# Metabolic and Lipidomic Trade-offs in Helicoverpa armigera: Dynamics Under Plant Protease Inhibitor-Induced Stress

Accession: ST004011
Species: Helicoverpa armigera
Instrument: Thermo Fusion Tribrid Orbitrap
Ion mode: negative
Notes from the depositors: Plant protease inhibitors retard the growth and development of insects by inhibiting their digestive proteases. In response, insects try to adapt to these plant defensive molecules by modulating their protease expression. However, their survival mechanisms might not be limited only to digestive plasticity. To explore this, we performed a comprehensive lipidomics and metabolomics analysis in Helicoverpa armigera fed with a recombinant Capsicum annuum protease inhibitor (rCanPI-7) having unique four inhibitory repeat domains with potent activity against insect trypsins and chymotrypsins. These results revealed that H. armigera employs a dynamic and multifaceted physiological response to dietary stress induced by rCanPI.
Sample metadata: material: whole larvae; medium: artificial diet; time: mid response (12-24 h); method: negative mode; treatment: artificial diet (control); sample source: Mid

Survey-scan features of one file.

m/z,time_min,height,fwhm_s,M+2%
792.6244,12.41,2.4e4,16,-
710.5561,12.41,1.8e4,11,-
692.5463,12.41,1.5e4,11,-
722.5570,12.44,8.7e4,14,-
932.5241,12.44,4.4e4,18,-
926.5940,12.44,1.9e4,21,-
832.6495,12.44,1.8e4,14,-
686.5956,12.44,1.8e4,14,-
956.6026,12.44,1.7e4,18,-
615.5672,12.44,1.7e4,18,-
1005.5767,12.44,1.5e4,14,-
1023.5867,12.44,1.3e4,18,-
853.6933,12.44,1.2e4,18,-
840.6123,12.44,1.1e4,62,-
599.5304,12.44,9.7e3,14,-
608.5636,12.47,8.0e4,11,-
844.6525,12.47,6.7e4,12,-
610.5598,12.47,6.1e4,14,-
614.5289,12.47,4.9e4,18,31
395.3897,12.47,3.4e4,9,-
626.5289,12.47,2.5e4,14,-
620.5631,12.47,2.4e4,11,-
930.5072,12.47,1.8e4,32,-
613.5058,12.47,1.6e4,11,-
609.5120,12.47,1.2e4,14,-
968.6027,12.47,1.0e4,14,-
563.5054,12.50,3.2e4,14,-
784.5873,12.50,2.9e4,14,-
704.5619,12.50,1.9e4,14,-
729.5915,12.50,1.8e4,21,-
696.5792,12.50,1.6e4,30,-
741.5926,12.50,1.5e4,11,-
1026.5263,12.53,5.2e4,12,-
665.5377,12.53,4.2e4,12,-
467.4475,12.53,3.2e4,11,-
1095.5175,12.53,1.5e4,11,-
912.5970,12.56,6.8e4,18,-
937.5890,12.56,4.3e4,23,-
889.6268,12.56,3.5e4,20,-
639.5215,12.56,2.7e4,12,-
